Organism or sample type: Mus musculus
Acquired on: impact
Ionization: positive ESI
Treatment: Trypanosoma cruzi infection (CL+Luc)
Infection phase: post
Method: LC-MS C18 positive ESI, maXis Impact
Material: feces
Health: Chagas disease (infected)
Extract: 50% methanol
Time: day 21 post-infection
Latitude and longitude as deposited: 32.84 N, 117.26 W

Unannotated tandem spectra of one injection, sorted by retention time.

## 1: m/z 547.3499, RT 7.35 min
547.349   100
545.348   5
545.282   1
523.342   1
518.846   2
518.349   2
511.838   2
511.327   1
491.291   1
488.294   1
487.282   3
461.267   1
433.236   1
375.204   2
357.231   2
341.303   2
273.157   1
233.179   1
208.004   1
184.077   5
176.142   1
175.136   2
117.094   3
104.110   2
103.043   2

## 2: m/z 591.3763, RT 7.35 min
591.375   100
589.359   2
562.885   2
562.381   4
555.365   3
463.263   1
371.242   1
357.234   1
344.179   1
289.128   2
281.251   1
233.179   1
175.135   2
157.126   1
131.075   3
119.091   1
117.095   3
103.044   2
87.047   1

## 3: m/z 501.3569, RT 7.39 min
501.358   100
499.376   49
498.362   7
467.814   3
467.315   7
131.076   4

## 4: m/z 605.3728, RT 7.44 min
605.372   100
603.363   4
602.849   2
602.333   4
570.365   8
569.865   17
569.363   31
540.362   3
338.240   6
337.237   15
284.269   10
283.267   15
279.232   3
267.263   2
266.258   10
265.256   8
248.248   4
247.245   7
195.177   2
167.148   2
165.097   6
163.155   3
153.131   4
149.137   2
139.115   3
135.121   3
131.075   13
123.121   2

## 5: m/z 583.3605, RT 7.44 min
583.360   100
580.357   2
567.471   3
548.857   3
548.353   6
547.852   20
547.348   30
547.260   2
518.844   2
518.347   2
491.360   2
297.246   7
280.239   6
279.236   24
261.225   4
243.216   2
235.210   3
217.200   3
179.148   2
161.135   2
135.122   2
131.074   12
123.123   3
121.103   3
109.104   3
103.078   4
95.090   3
81.075   2

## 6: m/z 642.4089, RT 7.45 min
642.408   100
640.485   2
639.488   7
613.909   1
613.408   2
607.404   2
606.890   3
606.396   4
469.363   2
449.241   1
376.245   3
375.244   11
358.237   5
357.234   25
347.278   4
346.274   23
345.239   7
344.229   3
343.224   13
340.228   3
339.223   17
322.247   3
321.241   13
313.201   2
275.113   2
175.137   3
131.073   3
117.095   5

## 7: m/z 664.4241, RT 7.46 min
664.423   100
662.464   1
661.459   2
661.402   1
660.891   1
635.923   2
635.418   2
629.397   1
628.911   2
628.410   2
493.267   1
435.229   1
377.181   2
371.239   1
357.231   1
346.275   6
345.237   1
343.222   2
319.139   1
313.205   1
233.179   1
176.141   1
175.136   3
157.126   1
131.074   2
117.096   4
103.045   1
87.046   1

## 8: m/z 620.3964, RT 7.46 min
620.396   100
617.450   1
617.371   2
616.870   1
591.406   2
585.382   1
584.891   4
584.384   3
405.205   1
389.249   1
371.214   2
359.267   1
357.252   4
353.200   1
347.171   1
324.264   1
323.258   4
322.246   6
321.243   24
234.179   1
233.178   1
186.128   1
175.135   2
131.075   4
117.095   6
103.044   2
99.083   1

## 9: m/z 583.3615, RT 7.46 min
583.359   100
580.342   4
567.473   4
548.850   2
548.352   8
547.852   18
547.349   33
518.838   2
518.336   2
375.204   2
297.244   4
280.237   5
279.236   29
261.223   5
253.220   4
243.212   4
235.210   3
179.147   2
175.135   4
151.117   3
149.139   2
147.122   3
135.119   2
131.074   18
123.122   3
117.095   5
109.105   5
81.073   3

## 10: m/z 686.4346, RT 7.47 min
686.435   100
684.382   2
683.911   1
683.422   2
657.937   1
657.423   1
653.397   2
653.369   1
650.903   2
650.423   3
537.295   1
505.337   1
479.247   1
424.170   1
421.203   1
389.261   1
363.299   1
363.152   1
346.275   1
321.239   1
233.179   1
175.139   3
157.126   1
157.109   1
151.074   1
131.073   2
117.094   5
103.041   1

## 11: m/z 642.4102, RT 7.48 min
642.409   100
639.485   1
613.909   2
613.410   2
606.897   2
606.396   2
507.278   1
449.237   1
391.198   2
375.245   3
358.230   1
357.233   7
347.280   1
346.275   5
345.242   2
344.226   1
343.223   4
340.228   1
339.223   4
331.214   1
321.241   3
313.205   1
233.179   1
175.137   3
131.075   2
117.095   5
103.042   1
99.086   1

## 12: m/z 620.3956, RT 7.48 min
620.395   100
617.389   1
592.403   1
591.896   2
591.392   2
584.885   2
584.379   2
579.335   1
463.257   1
405.210   1
389.253   1
371.233   1
357.247   2
347.175   1
331.215   1
322.247   1
321.243   6
255.159   1
233.179   2
176.139   1
175.137   4
157.127   1
157.107   1
148.008   1
131.074   2
117.095   3
103.041   1
99.085   1

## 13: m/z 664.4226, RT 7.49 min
664.422   100
662.392   1
661.464   1
661.411   1
636.405   1
635.925   2
635.411   2
629.412   1
628.385   2
613.411   1
612.917   1
612.416   1
609.346   1
551.307   1
493.266   2
435.223   1
389.257   1
377.182   2
346.274   3
343.226   2
331.210   1
319.140   2
233.177   2
175.138   2
157.107   1
131.073   2
117.095   4
103.043   1

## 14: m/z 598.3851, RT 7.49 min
598.383   100
593.360   1
569.878   2
569.376   2
563.370   1
562.875   1
562.379   2
535.311   1
477.267   1
419.226   1
389.250   1
361.181   1
313.201   1
303.142   1
300.267   1
299.263   4
283.267   1
265.254   1
255.163   1
233.178   1
209.103   1
175.137   2
157.124   1
147.067   1
141.133   1
131.074   2
117.095   4
103.043   1

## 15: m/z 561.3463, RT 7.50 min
561.346   100
559.364   2
558.347   1
532.850   2
532.344   4
526.844   3
526.338   8
525.836   22
525.336   27
496.328   3
448.268   1
389.215   1
327.180   2
175.137   1
131.073   8
117.094   2
103.078   2

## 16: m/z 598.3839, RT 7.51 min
598.383   100
595.365   1
593.352   1
569.881   1
569.380   2
563.381   2
562.868   1
562.370   1
535.319   1
477.270   1
420.235   1
419.229   1
362.186   1
361.183   2
331.212   1
313.203   1
303.145   1
299.263   2
233.178   1
175.137   3
157.123   1
141.132   1
131.075   1
117.095   4
103.044   1
99.086   1
87.050   1
81.037   1

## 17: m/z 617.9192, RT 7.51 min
616.342   42
614.906   34
614.411   91
591.895   26
591.397   48
584.890   18
584.384   17
579.345   33
545.364   20
521.293   20
487.327   16
463.246   17
405.214   32
389.250   16
371.239   17
347.169   56
321.244   100
289.128   19
233.180   28
191.096   18
186.128   14
175.138   59
157.126   30
131.075   50
117.094   86
115.079   15
103.043   43
87.049   23

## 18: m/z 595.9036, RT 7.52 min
594.360   16
593.352   46
592.895   37
592.394   49
569.880   52
569.380   70
563.378   18
562.878   25
562.372   28
536.318   21
535.309   42
477.273   31
419.228   42
361.184   45
313.198   20
255.163   29
233.178   29
208.064   16
175.138   74
157.125   18
131.075   49
119.078   16
117.094   100
115.081   19
103.081   16
103.042   21
99.084   28
87.047   23

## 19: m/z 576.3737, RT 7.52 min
576.370   100
573.352   1
549.331   1
548.869   1
547.868   1
547.371   2
540.864   1
540.368   1
507.255   1
505.335   1
493.293   1
491.284   1
433.243   1
375.202   2
371.239   1
331.211   1
317.159   1
313.203   1
233.178   1
186.131   1
175.139   3
131.074   1
117.096   3
115.079   1
108.087   1
103.044   1
87.048   1

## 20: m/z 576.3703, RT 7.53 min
576.368   100
574.376   1
573.349   1
550.332   1
549.325   1
547.869   2
547.371   3
545.371   1
540.873   1
540.353   1
491.284   1
433.245   2
429.284   1
389.259   1
375.200   2
331.216   1
317.161   1
313.199   1
255.159   1
175.138   2
161.085   1
131.075   1
118.096   1
117.093   2
115.081   2
103.046   1
99.085   1
59.055   1

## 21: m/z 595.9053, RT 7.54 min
594.354   33
593.399   34
593.357   42
592.892   33
592.399   82
591.889   25
569.883   68
569.841   23
569.383   58
563.373   25
562.372   40
535.307   41
477.274   40
447.296   32
419.222   56
389.252   21
361.188   53
313.203   21
303.147   32
299.262   34
233.178   31
205.109   28
175.138   100
157.110   29
131.073   38
117.096   89
108.091   22
103.045   44

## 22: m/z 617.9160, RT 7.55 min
616.333   29
615.410   36
614.910   70
614.406   100
591.898   28
591.398   58
584.892   21
584.378   32
558.029   20
557.705   15
557.367   16
463.251   50
447.300   14
429.290   19
405.213   29
389.248   22
371.217   14
347.169   30
321.244   43
249.135   14
233.178   38
175.136   71
157.124   29
131.075   14
117.095   65
115.079   24
103.043   47
99.084   16

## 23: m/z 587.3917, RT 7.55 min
585.365   39
584.852   43
584.360   100
583.861   33
548.343   18
536.310   17
535.312   32
533.342   11
477.269   31
419.228   22
371.239   12
362.196   12
361.187   26
289.131   11
279.235   49
261.227   20
253.217   13
205.111   15
189.169   12
180.107   12
175.138   19
157.125   22
147.070   14
118.097   14
117.095   52
103.044   42
81.074   12

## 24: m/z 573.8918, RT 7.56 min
572.336   100
570.870   27
570.392   43
548.366   25
547.873   43
547.368   99
540.830   29
540.350   49
491.284   71
433.244   58
389.248   26
375.199   66
371.241   37
317.163   28
233.175   33
179.106   26
175.136   63
161.086   32
117.096   59
103.042   42
89.062   29
87.048   56

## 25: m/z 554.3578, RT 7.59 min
554.356   100
526.363   1
525.858   3
525.358   4
505.297   1
447.265   1
371.254   1
331.169   2
313.199   1
233.184   1
175.139   2
133.089   1
131.075   3
117.095   2
117.057   1

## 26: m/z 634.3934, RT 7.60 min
634.392   100
632.454   2
632.407   2
631.883   3
631.460   2
631.390   6
606.401   1
605.898   1
599.390   8
598.886   15
598.382   27
569.875   2
569.379   3
535.312   1
371.244   1
333.152   1
247.160   1
230.117   1
189.117   2
175.137   1
132.075   2
131.075   15
117.094   2
115.079   2
103.079   3
103.043   3

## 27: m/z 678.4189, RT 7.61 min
678.419   100
676.902   2
676.398   2
675.912   4
675.396   5
650.432   2
643.907   2
643.408   6
642.911   19
642.412   24
634.939   3
619.402   3
385.220   2
321.247   2
189.117   4
175.132   3
133.089   3
132.079   2
131.074   23
117.096   5
103.042   2
87.048   2

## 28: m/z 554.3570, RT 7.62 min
554.357   100
552.369   1
526.357   2
525.856   3
525.354   7
518.851   1
505.296   1
487.335   1
447.257   2
389.254   1
389.220   2
371.248   1
331.179   2
313.203   1
255.158   1
175.136   1
157.108   1
131.074   2
117.095   2
115.083   1
99.086   1
81.036   1

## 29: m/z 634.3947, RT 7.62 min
634.394   100
632.390   2
631.889   3
631.458   2
631.392   7
605.404   2
599.888   3
599.378   7
598.884   18
598.382   25
569.380   2
305.197   2
303.146   1
233.176   2
189.119   2
175.138   1
132.080   1
131.074   18
117.094   3
115.080   1
103.080   3

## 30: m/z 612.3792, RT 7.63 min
612.380   100
610.383   2
609.874   3
609.368   3
577.373   5
576.874   12
576.777   1
576.369   22
547.851   1
547.373   1
385.225   2
375.206   2
247.156   1
233.180   1
201.097   1
177.114   1
133.091   3
131.075   17
117.095   2
103.081   2
89.063   2
